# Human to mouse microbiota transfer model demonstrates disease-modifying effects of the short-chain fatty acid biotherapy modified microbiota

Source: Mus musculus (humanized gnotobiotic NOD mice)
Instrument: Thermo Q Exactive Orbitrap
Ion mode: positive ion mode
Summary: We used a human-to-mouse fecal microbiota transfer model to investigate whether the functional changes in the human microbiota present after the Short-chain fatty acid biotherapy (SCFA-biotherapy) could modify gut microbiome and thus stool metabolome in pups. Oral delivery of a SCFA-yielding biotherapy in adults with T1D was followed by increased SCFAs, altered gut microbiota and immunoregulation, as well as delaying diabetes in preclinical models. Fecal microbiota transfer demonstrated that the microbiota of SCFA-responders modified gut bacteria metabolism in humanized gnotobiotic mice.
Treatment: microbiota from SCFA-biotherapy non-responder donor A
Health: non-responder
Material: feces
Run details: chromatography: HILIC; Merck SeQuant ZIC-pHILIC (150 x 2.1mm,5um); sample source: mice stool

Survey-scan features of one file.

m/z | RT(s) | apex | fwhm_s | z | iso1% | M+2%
253.1549 | 748 | 2.2e6 | 15 | - | - | -
345.1292 | 748 | 2.1e6 | 34 | - | - | -
315.1182 | 748 | 1.1e6 | 8 | - | - | -
225.1345 | 748 | 1.1e6 | 15 | - | - | -
195.0768 | 748 | 1.1e6 | 21 | - | - | -
328.1393 | 749 | 2.9e6 | 25 | - | - | -
211.1063 | 749 | 2.1e6 | 14 | - | - | -
152.0570 | 749 | 1.9e6 | 15 | - | - | -
214.0716 | 750 | 3.3e6 | 54 | - | - | -
372.1435 | 750 | 1.7e6 | 19 | - | - | -
280.1182 | 750 | 1.6e6 | 20 | - | - | -
229.0810 | 750 | 1.1e6 | 28 | - | - | -
208.1184 | 751 | 4.2e6 | 25 | - | - | -
304.1033 | 751 | 3.3e6 | 40 | - | - | -
565.1558 | 751 | 2.8e6 | 22 | - | - | -
152.0765 | 751 | 1.8e6 | 14 | - | - | -
382.1971 | 751 | 1.0e6 | 23 | - | - | -
167.0818 | 751 | 1.0e6 | 14 | - | - | -
116.0844 | 752 | 2.8e6 | 5 | - | - | -
233.1134 | 752 | 1.9e6 | 37 | - | - | -
323.1604 | 752 | 1.8e6 | 17 | - | - | -
222.0876 | 752 | 1.3e6 | 28 | - | - | -
368.2180 | 752 | 1.1e6 | 21 | - | - | -
329.1834 | 753 | 1.4e6 | 27 | - | - | -
365.1435 | 753 | 1.1e6 | 15 | - | - | -
199.0703 | 753 | 1.1e6 | 53 | - | - | -
349.0976 | 754 | 2.5e6 | 17 | - | - | -
370.1117 | 754 | 1.6e6 | 27 | - | - | -
276.1437 | 754 | 1.2e6 | 19 | - | - | -
147.1211 | 755 | 5.3e6 | 13 | - | - | -
367.1500 | 755 | 1.9e6 | 33 | - | - | -
306.1572 | 755 | 1.6e6 | 17 | - | - | -
387.1739 | 755 | 1.4e6 | 16 | - | - | -
219.1068 | 755 | 1.3e6 | 24 | - | - | -
167.0918 | 755 | 1.1e6 | 16 | - | - | -
314.2081 | 755 | 1.1e6 | 16 | - | - | -
273.0018 | 755 | 2.4e6 | 17 | - | - | -
228.1345 | 755 | 1.2e6 | 21 | - | - | -
162.0553 | 756 | 3.0e6 | 14 | - | - | -
271.1015 | 756 | 2.5e6 | 41 | - | - | -
224.0555 | 756 | 2.4e6 | 17 | - | - | -
701.4935 | 756 | 2.2e6 | 89 | - | - | -
339.6643 | 756 | 1.3e6 | 18 | - | - | -
427.2447 | 756 | 1.3e6 | 15 | - | - | -
359.1624 | 756 | 1.2e6 | 20 | - | - | -
350.1452 | 756 | 1.1e6 | 5 | - | - | -
386.1660 | 757 | 4.8e6 | 30 | - | - | -
236.1132 | 757 | 3.4e6 | 22 | - | - | -
341.1342 | 757 | 2.2e6 | 27 | - | - | -
379.1714 | 757 | 2.2e6 | 15 | - | - | -
307.1393 | 757 | 2.1e6 | 15 | - | - | -
246.0374 | 757 | 1.9e6 | 16 | - | - | -
200.0274 | 757 | 1.8e6 | 15 | - | - | -
200.1762 | 757 | 1.7e6 | 23 | - | - | -
338.0829 | 757 | 1.6e6 | 23 | - | - | -
391.1216 | 758 | 3.3e6 | 25 | 1 | 19 | -
327.1559 | 758 | 2.8e6 | 20 | - | - | -
322.1887 | 758 | 1.3e6 | 22 | - | - | -
116.0598 | 759 | 4.1e6 | 5 | - | - | -
116.0636 | 759 | 4.0e6 | 17 | - | - | -
138.0527 | 759 | 4.0e6 | 16 | - | - | -
117.0681 | 759 | 2.7e6 | 14 | - | - | -
244.1295 | 759 | 2.1e6 | 17 | - | - | -
369.1651 | 759 | 1.4e6 | 43 | - | - | -
217.1551 | 759 | 1.1e6 | 16 | - | - | -
298.1148 | 759 | 1.1e6 | 44 | - | - | -
538.2058 | 759 | 1.1e6 | 24 | - | - | -
362.1754 | 760 | 4.8e6 | 23 | 1 | 29 | -
231.1342 | 760 | 3.8e6 | 11 | - | - | -
367.1866 | 760 | 1.2e6 | 15 | - | - | -
513.2674 | 760 | 1.2e6 | 28 | - | - | -
331.1498 | 760 | 1.2e6 | 13 | - | - | -
355.1502 | 760 | 1.1e6 | 10 | - | - | -
176.1285 | 761 | 2.3e6 | 15 | - | - | -
381.1648 | 761 | 2.2e6 | 24 | - | - | -
219.1343 | 761 | 1.9e6 | 16 | - | - | -
308.1608 | 761 | 1.6e6 | 35 | - | - | -
473.2842 | 761 | 1.3e6 | 46 | - | - | -
439.1872 | 761 | 1.3e6 | 38 | - | - | -
284.0991 | 761 | 1.1e6 | 16 | - | - | -
289.1392 | 762 | 3.5e6 | 25 | - | - | -
429.1443 | 762 | 2.6e6 | 27 | - | - | -
201.0875 | 762 | 1.7e6 | 63 | - | - | -
215.1031 | 762 | 1.5e6 | 41 | - | - | -
375.1398 | 763 | 4.5e6 | 23 | - | - | -
268.0923 | 763 | 3.1e6 | 17 | - | - | -
450.1237 | 763 | 3.1e6 | 21 | - | - | -
390.1879 | 763 | 1.2e6 | 12 | - | - | -
168.9464 | 764 | 2.9e6 | 78 | - | - | -
332.0761 | 764 | 2.6e6 | 14 | - | - | -
383.1533 | 764 | 2.5e6 | 22 | - | - | -
278.1540 | 764 | 2.5e6 | 13 | - | - | -
257.1374 | 764 | 2.2e6 | 20 | - | - | -
229.1549 | 764 | 1.9e6 | 14 | - | - | -
116.0390 | 764 | 1.7e6 | 16 | - | - | -
340.1870 | 764 | 1.5e6 | 15 | - | - | -
347.2291 | 764 | 1.3e6 | 19 | - | - | -
454.7340 | 765 | 2.8e6 | 15 | - | - | -
245.1135 | 765 | 2.8e6 | 55 | - | - | -
173.0925 | 765 | 2.7e6 | 23 | - | - | -
